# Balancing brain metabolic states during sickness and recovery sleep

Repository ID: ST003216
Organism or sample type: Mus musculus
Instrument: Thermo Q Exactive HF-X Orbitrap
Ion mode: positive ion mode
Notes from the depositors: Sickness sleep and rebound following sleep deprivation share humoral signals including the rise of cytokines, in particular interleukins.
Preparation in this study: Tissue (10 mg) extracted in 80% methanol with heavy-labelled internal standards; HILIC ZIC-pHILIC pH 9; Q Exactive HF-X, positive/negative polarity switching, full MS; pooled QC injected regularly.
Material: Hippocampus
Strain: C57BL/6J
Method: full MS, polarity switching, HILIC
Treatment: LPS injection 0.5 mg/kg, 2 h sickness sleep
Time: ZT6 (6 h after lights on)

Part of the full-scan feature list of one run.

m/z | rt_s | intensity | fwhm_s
85.0760 | 8 | 1.0e6 | 5
85.0760 | 15 | 2.0e6 | 5
98.0713 | 15 | 1.0e6 | 5
112.0869 | 15 | 7.2e5 | 5
110.0713 | 15 | 6.0e5 | 5
103.0866 | 15 | 5.9e5 | 7
122.0713 | 15 | 3.5e5 | 6
194.0846 | 20 | 4.6e6 | 7
239.1389 | 20 | 4.5e6 | 6
239.1388 | 24 | 4.8e6 | 10
194.0845 | 24 | 4.7e6 | 10
85.0760 | 26 | 1.6e6 | 5
103.0865 | 26 | 3.9e5 | 8
85.0760 | 33 | 5.3e5 | 3
212.0892 | 36 | 3.2e5 | 46
239.1389 | 42 | 4.9e6 | 13
194.0845 | 42 | 4.7e6 | 13
135.1015 | 44 | 3.4e6 | 6
98.0713 | 44 | 1.2e6 | 5
85.0760 | 44 | 9.9e5 | 5
112.0869 | 44 | 9.7e5 | 5
110.0713 | 44 | 8.7e5 | 5
122.0712 | 44 | 5.8e5 | 5
97.0760 | 44 | 4.7e5 | 5
103.0866 | 44 | 4.1e5 | 5
111.0916 | 44 | 3.9e5 | 8
137.0822 | 44 | 2.7e5 | 9
194.0846 | 47 | 4.8e6 | 6
86.0600 | 47 | 1.1e6 | 24
239.1388 | 49 | 4.7e6 | 25
124.0969 | 52 | 1.6e6 | 7
212.0898 | 56 | 3.2e5 | 51
135.1015 | 57 | 3.5e6 | 16
119.0815 | 57 | 3.4e5 | 11
194.0845 | 58 | 4.8e6 | 14
125.0709 | 58 | 3.8e6 | 38
98.0712 | 58 | 1.7e6 | 6
85.0760 | 58 | 1.4e6 | 6
112.0869 | 58 | 1.1e6 | 7
110.0712 | 58 | 8.5e5 | 7
122.0712 | 58 | 7.3e5 | 6
99.0552 | 58 | 6.4e5 | 9
97.0760 | 58 | 5.3e5 | 7
151.0979 | 58 | 5.1e5 | 9
84.0556 | 58 | 5.0e5 | 9
113.0709 | 58 | 5.0e5 | 44
140.0818 | 58 | 4.9e5 | 8
137.0821 | 58 | 4.3e5 | 8
136.0869 | 58 | 3.7e5 | 8
103.0865 | 58 | 3.6e5 | 9
163.0977 | 58 | 3.4e5 | 9
149.0822 | 58 | 2.8e5 | 7
111.0916 | 59 | 4.0e5 | 10
87.0916 | 59 | 3.5e5 | 7
111.0804 | 59 | 2.8e5 | 9
135.1015 | 65 | 3.4e6 | 59
194.0846 | 66 | 4.8e6 | 6
212.1010 | 66 | 3.6e5 | 66
194.0846 | 71 | 4.9e6 | 13
239.1389 | 71 | 4.6e6 | 15
212.0998 | 71 | 3.6e5 | 18
212.0891 | 72 | 3.2e5 | 19
475.2970 | 73 | 1.9e6 | 7
361.2734 | 73 | 1.1e6 | 9
440.2673 | 73 | 5.3e5 | 8
688.4987 | 73 | 3.2e5 | 8
419.2342 | 73 | 3.1e5 | 8
710.3188 | 73 | 2.9e5 | 7
98.0713 | 74 | 2.2e6 | 4
85.0760 | 74 | 2.0e6 | 7
884.5431 | 74 | 1.6e6 | 8
577.5187 | 74 | 1.5e6 | 8
112.0869 | 74 | 1.3e6 | 4
492.3235 | 74 | 9.0e5 | 7
110.0713 | 74 | 8.1e5 | 9
140.0819 | 74 | 7.0e5 | 7
344.2251 | 74 | 4.2e5 | 7
103.0866 | 74 | 4.2e5 | 10
330.2094 | 74 | 4.0e5 | 7
766.5588 | 74 | 3.7e5 | 7
384.5816 | 74 | 3.1e5 | 10
488.3247 | 74 | 2.7e5 | 7
126.0662 | 74 | 2.7e5 | 10
515.2895 | 75 | 4.2e6 | 9
263.0079 | 75 | 8.1e5 | 8
434.7797 | 75 | 7.3e5 | 11
352.2973 | 75 | 5.0e5 | 8
290.1890 | 75 | 4.8e5 | 12
603.5342 | 75 | 4.0e5 | 10
416.2673 | 75 | 3.6e5 | 8
350.2065 | 75 | 3.6e5 | 8
460.2937 | 75 | 3.3e5 | 8
605.5503 | 75 | 3.1e5 | 7
808.5117 | 75 | 3.1e5 | 6
82.9893 | 75 | 2.9e5 | 8
568.3605 | 75 | 2.7e5 | 7
358.2408 | 75 | 2.7e5 | 6
627.5345 | 77 | 4.3e6 | 8
599.5031 | 77 | 1.8e6 | 9
339.2891 | 77 | 1.6e6 | 20
551.3340 | 77 | 1.5e6 | 8
625.5188 | 77 | 1.5e6 | 8
788.5430 | 77 | 1.5e6 | 9
790.5588 | 77 | 1.4e6 | 7
904.5903 | 77 | 1.4e6 | 7
812.5431 | 77 | 1.2e6 | 8
651.5342 | 77 | 9.1e5 | 10
880.5117 | 77 | 7.8e5 | 8
834.5273 | 77 | 7.0e5 | 8
762.5273 | 77 | 6.0e5 | 7
840.5745 | 77 | 5.1e5 | 7
902.5745 | 77 | 5.0e5 | 7
887.5645 | 77 | 5.0e5 | 7
876.5587 | 77 | 4.0e5 | 7
92.9476 | 77 | 3.7e5 | 6
441.3207 | 77 | 3.6e5 | 7
399.3465 | 77 | 3.3e5 | 10
644.3917 | 77 | 3.0e5 | 10
810.5279 | 77 | 3.0e5 | 6
604.3595 | 77 | 2.8e5 | 9
618.3760 | 77 | 2.8e5 | 6
859.5318 | 77 | 2.7e5 | 6
518.4048 | 77 | 2.6e5 | 6
532.3395 | 78 | 8.3e5 | 8
530.3236 | 78 | 6.1e5 | 7
322.2738 | 78 | 3.8e5 | 7
337.2734 | 78 | 3.1e5 | 11
466.1753 | 78 | 2.8e5 | 7
427.3052 | 78 | 2.7e5 | 8
293.1907 | 79 | 2.4e6 | 8
548.3343 | 79 | 1.8e6 | 8
299.1616 | 79 | 1.5e6 | 12
562.3497 | 79 | 1.2e6 | 8
297.2421 | 79 | 1.0e6 | 16
520.3030 | 79 | 9.6e5 | 8
504.3082 | 79 | 8.5e5 | 8
283.2629 | 79 | 5.9e5 | 12
546.3187 | 79 | 5.8e5 | 8
554.3069 | 79 | 5.2e5 | 7
346.2738 | 79 | 4.4e5 | 6
343.1988 | 79 | 4.3e5 | 8
449.1485 | 79 | 4.1e5 | 8
588.3650 | 79 | 3.1e5 | 8
285.2422 | 79 | 3.0e5 | 7
399.3255 | 79 | 2.9e5 | 9
90.0549 | 79 | 2.6e5 | 8
79.3836 | 80 | 3.0e6 | 3
107.0487 | 80 | 1.4e6 | 4
295.1902 | 80 | 7.9e5 | 6
416.2274 | 80 | 7.1e5 | 8
271.2265 | 80 | 6.5e5 | 8
253.2160 | 80 | 5.2e5 | 8
269.2109 | 80 | 4.4e5 | 7
111.0804 | 80 | 3.4e5 | 15
774.5425 | 81 | 5.0e6 | 7
750.5436 | 81 | 4.5e6 | 8
766.5380 | 81 | 4.3e6 | 7
752.5589 | 81 | 3.8e6 | 8
790.5372 | 81 | 3.1e6 | 6
728.5578 | 81 | 3.0e6 | 6
744.5535 | 81 | 2.1e6 | 7
724.5267 | 81 | 1.8e6 | 7
796.5847 | 81 | 7.4e5 | 12
780.5894 | 81 | 6.8e5 | 7
623.5027 | 81 | 4.7e5 | 4
295.2264 | 81 | 4.6e5 | 8
246.1521 | 81 | 4.0e5 | 4
239.1278 | 81 | 3.3e5 | 7
740.5217 | 82 | 3.0e6 | 8
702.5424 | 82 | 1.7e6 | 6
718.5370 | 82 | 1.1e6 | 6
638.3357 | 82 | 8.2e5 | 4
417.1588 | 82 | 8.1e5 | 7
258.1156 | 82 | 5.4e5 | 6
637.3049 | 83 | 5.0e6 | 7
363.1909 | 83 | 4.5e6 | 7
178.6148 | 83 | 4.4e6 | 7
259.1690 | 83 | 3.9e6 | 8
654.3311 | 83 | 3.9e6 | 7
79.4960 | 83 | 3.8e6 | 6
663.4530 | 83 | 3.6e6 | 7
178.6174 | 83 | 3.5e6 | 7
712.4527 | 83 | 2.9e6 | 6
746.4577 | 83 | 2.8e6 | 8
657.3740 | 83 | 2.7e6 | 8
531.2737 | 83 | 2.4e6 | 6
455.1810 | 83 | 2.0e6 | 9
141.0657 | 83 | 2.0e6 | 9
536.1650 | 83 | 2.0e6 | 19
621.3098 | 83 | 2.0e6 | 7
178.8656 | 83 | 2.0e6 | 7
178.8681 | 83 | 1.6e6 | 8
435.2476 | 83 | 1.5e6 | 18
419.3153 | 83 | 1.3e6 | 16
371.1010 | 83 | 1.2e6 | 7
530.4410 | 83 | 1.2e6 | 7
79.6067 | 83 | 1.1e6 | 6
205.1222 | 83 | 1.1e6 | 9
219.1740 | 83 | 1.1e6 | 11
680.4798 | 83 | 9.8e5 | 7
597.5559 | 83 | 9.6e5 | 8
674.4008 | 83 | 9.3e5 | 6
548.3002 | 83 | 8.2e5 | 8
219.1700 | 83 | 8.1e5 | 7
762.4530 | 83 | 8.0e5 | 4
641.3787 | 83 | 7.7e5 | 6
286.2008 | 83 | 7.7e5 | 9
692.3082 | 83 | 7.5e5 | 6
441.7876 | 83 | 7.2e5 | 8
118.2961 | 83 | 6.6e5 | 4
118.2974 | 83 | 5.5e5 | 4
728.4473 | 83 | 5.4e5 | 6
610.1835 | 83 | 5.3e5 | 6
490.4014 | 84 | 3.2e6 | 7
601.3114 | 84 | 1.6e6 | 7
223.0635 | 84 | 1.6e6 | 11
441.4130 | 84 | 1.2e6 | 17
571.9300 | 84 | 1.1e6 | 6
190.0498 | 84 | 1.1e6 | 17
430.3887 | 84 | 1.0e6 | 13
458.4196 | 84 | 9.4e5 | 8
496.4200 | 84 | 8.5e5 | 10
615.4543 | 84 | 8.4e5 | 7
610.3344 | 84 | 5.9e5 | 7
192.1017 | 84 | 4.6e5 | 10
834.6002 | 85 | 4.6e6 | 16
338.3414 | 85 | 4.4e6 | 22
379.2838 | 85 | 2.6e6 | 11
854.5678 | 85 | 1.4e6 | 9
634.4518 | 85 | 8.9e5 | 8
637.4678 | 85 | 8.8e5 | 8
746.5681 | 85 | 8.7e5 | 23
526.4307 | 85 | 7.3e5 | 8
199.0365 | 87 | 4.0e6 | 19
468.4406 | 87 | 2.1e6 | 9
742.6358 | 87 | 1.9e6 | 20
620.4361 | 87 | 1.4e6 | 13
468.3892 | 87 | 1.3e6 | 13
546.3993 | 87 | 1.2e6 | 14
502.3732 | 87 | 1.0e6 | 8
420.2527 | 87 | 9.6e5 | 13
571.4285 | 87 | 9.5e5 | 11
659.4808 | 87 | 8.9e5 | 12
297.0820 | 87 | 8.2e5 | 7
600.4672 | 87 | 7.4e5 | 9
208.1695 | 87 | 7.4e5 | 11
433.3306 | 87 | 7.1e5 | 7
440.4093 | 88 | 3.4e6 | 14
84.5086 | 88 | 2.2e6 | 14
390.3209 | 88 | 2.1e6 | 14
512.4152 | 88 | 1.7e6 | 7
396.3103 | 88 | 1.6e6 | 8
532.3838 | 88 | 1.5e6 | 8
549.4153 | 88 | 1.4e6 | 13
227.2004 | 88 | 1.4e6 | 11
424.3627 | 88 | 1.4e6 | 16
163.0753 | 88 | 1.4e6 | 19
84.6193 | 88 | 1.3e6 | 13
593.4414 | 88 | 1.2e6 | 10
488.3577 | 88 | 1.1e6 | 14
408.3676 | 88 | 1.1e6 | 7
125.0961 | 88 | 1.1e6 | 28
190.1465 | 88 | 1.1e6 | 12
722.5033 | 88 | 7.0e5 | 6
161.0960 | 88 | 6.6e5 | 23
147.0803 | 88 | 6.1e5 | 13
195.6402 | 88 | 5.2e5 | 7
832.5842 | 89 | 5.4e6 | 12
285.2930 | 89 | 5.3e6 | 7
284.3348 | 89 | 5.0e6 | 21
642.6024 | 89 | 4.5e6 | 18
312.3258 | 89 | 4.0e6 | 22
84.5078 | 89 | 3.7e6 | 14
109.1012 | 89 | 3.3e6 | 25
95.0855 | 89 | 2.9e6 | 25
83.0603 | 89 | 2.5e6 | 6
780.5527 | 89 | 2.4e6 | 12
284.3231 | 89 | 2.1e6 | 8
98.9841 | 89 | 2.1e6 | 20
284.2673 | 89 | 2.1e6 | 12
268.2715 | 89 | 2.0e6 | 12
263.2368 | 89 | 1.6e6 | 12
249.2574 | 89 | 1.5e6 | 18
81.0698 | 89 | 1.4e6 | 26
129.0546 | 89 | 1.4e6 | 11
798.5319 | 89 | 1.2e6 | 13
86.9505 | 89 | 1.2e6 | 14
190.1439 | 89 | 1.2e6 | 16
108.0888 | 89 | 9.8e5 | 19
339.3447 | 89 | 9.4e5 | 25
556.4415 | 89 | 9.0e5 | 12
300.1983 | 89 | 8.2e5 | 11
855.5716 | 89 | 7.7e5 | 8
115.0541 | 89 | 7.7e5 | 17
142.1226 | 89 | 7.5e5 | 20
326.3049 | 89 | 7.3e5 | 20
238.9724 | 89 | 7.1e5 | 6
89.6172 | 89 | 6.5e5 | 12
177.0868 | 89 | 6.3e5 | 11
163.1480 | 89 | 5.0e5 | 12
446.1201 | 89 | 4.4e5 | 11
295.1172 | 90 | 3.6e6 | 14
381.2972 | 90 | 3.5e6 | 20
415.2257 | 90 | 2.9e6 | 12
345.2744 | 90 | 2.7e6 | 18
453.2589 | 90 | 2.4e6 | 10
133.0646 | 90 | 2.3e6 | 7
415.2811 | 90 | 2.0e6 | 14
706.5374 | 90 | 2.0e6 | 11
746.6050 | 90 | 2.0e6 | 14
316.2844 | 90 | 2.0e6 | 17
209.1535 | 90 | 1.8e6 | 13
698.4985 | 90 | 1.5e6 | 10
384.7715 | 90 | 1.5e6 | 10
117.0698 | 90 | 1.4e6 | 14
458.2340 | 90 | 1.3e6 | 23
444.4406 | 90 | 1.2e6 | 13
263.1275 | 90 | 1.2e6 | 21
380.3366 | 90 | 1.0e6 | 16
570.2824 | 90 | 9.6e5 | 13
173.1324 | 90 | 9.0e5 | 6
415.1863 | 90 | 8.9e5 | 13
279.2316 | 90 | 8.6e5 | 25
86.9513 | 90 | 8.5e5 | 11
310.2371 | 90 | 8.4e5 | 20
804.5526 | 90 | 8.3e5 | 13
108.3096 | 90 | 7.0e5 | 13
256.8501 | 90 | 6.3e5 | 10
340.3570 | 90 | 5.0e5 | 14
103.8012 | 91 | 4.8e6 | 13
313.2734 | 91 | 4.6e6 | 19
397.2006 | 91 | 2.8e6 | 14
108.0578 | 91 | 2.3e6 | 16
108.0589 | 91 | 1.9e6 | 16
103.0542 | 91 | 1.5e6 | 10
373.2945 | 91 | 1.5e6 | 13
141.8936 | 91 | 1.5e6 | 14
153.0910 | 91 | 1.3e6 | 13
387.1928 | 91 | 1.3e6 | 12
253.2525 | 91 | 1.2e6 | 12
576.4100 | 91 | 1.2e6 | 17
444.3312 | 91 | 1.2e6 | 13
540.4467 | 91 | 9.7e5 | 10
221.1171 | 91 | 9.6e5 | 22
149.0597 | 91 | 9.5e5 | 36
452.3940 | 91 | 8.6e5 | 11
95.0491 | 91 | 8.2e5 | 25
332.2872 | 91 | 8.2e5 | 18
440.3582 | 91 | 8.2e5 | 12
108.3087 | 91 | 8.0e5 | 10
84.6201 | 91 | 7.5e5 | 18
190.3949 | 91 | 6.8e5 | 6
356.2790 | 91 | 6.5e5 | 12
226.2164 | 91 | 6.3e5 | 17
137.1325 | 91 | 6.3e5 | 10
142.1447 | 91 | 5.8e5 | 8
304.2866 | 91 | 5.7e5 | 9
85.0283 | 91 | 5.2e5 | 14
270.2789 | 92 | 5.3e6 | 16
228.2321 | 92 | 4.4e6 | 13
103.8023 | 92 | 3.8e6 | 14
381.2017 | 92 | 3.7e6 | 11
565.5663 | 92 | 3.1e6 | 12
270.2428 | 92 | 2.5e6 | 11
846.4412 | 92 | 2.0e6 | 12
285.6938 | 92 | 1.5e6 | 12
72.0431 | 92 | 1.4e6 | 11
357.2994 | 92 | 1.3e6 | 12
282.9057 | 92 | 1.3e6 | 12
104.0520 | 92 | 1.2e6 | 14
123.1167 | 92 | 1.1e6 | 25
313.3289 | 92 | 1.1e6 | 17
104.0531 | 92 | 1.1e6 | 16
734.6043 | 92 | 1.1e6 | 17
239.2367 | 92 | 9.4e5 | 18
595.6127 | 92 | 7.7e5 | 12
756.5533 | 92 | 7.6e5 | 6
153.1274 | 92 | 7.1e5 | 7
277.1070 | 92 | 6.7e5 | 10
203.1066 | 92 | 5.8e5 | 10
375.3101 | 92 | 5.3e5 | 8
226.1800 | 93 | 5.5e6 | 17
105.0699 | 93 | 3.7e6 | 16
730.5930 | 93 | 3.7e6 | 18
300.2896 | 93 | 3.3e6 | 18
296.2582 | 93 | 3.1e6 | 18
71.3231 | 93 | 3.0e6 | 20
297.2899 | 93 | 3.0e6 | 20
250.1801 | 93 | 2.9e6 | 11
265.2524 | 93 | 2.7e6 | 12
71.3238 | 93 | 2.4e6 | 21
387.1799 | 93 | 2.0e6 | 10
242.2476 | 93 | 1.9e6 | 9
299.2576 | 93 | 1.7e6 | 17
254.2476 | 93 | 1.7e6 | 11
520.2750 | 93 | 1.6e6 | 10
553.5660 | 93 | 1.6e6 | 6
485.3577 | 93 | 1.5e6 | 8
111.0440 | 93 | 1.4e6 | 13
518.2746 | 93 | 1.2e6 | 16
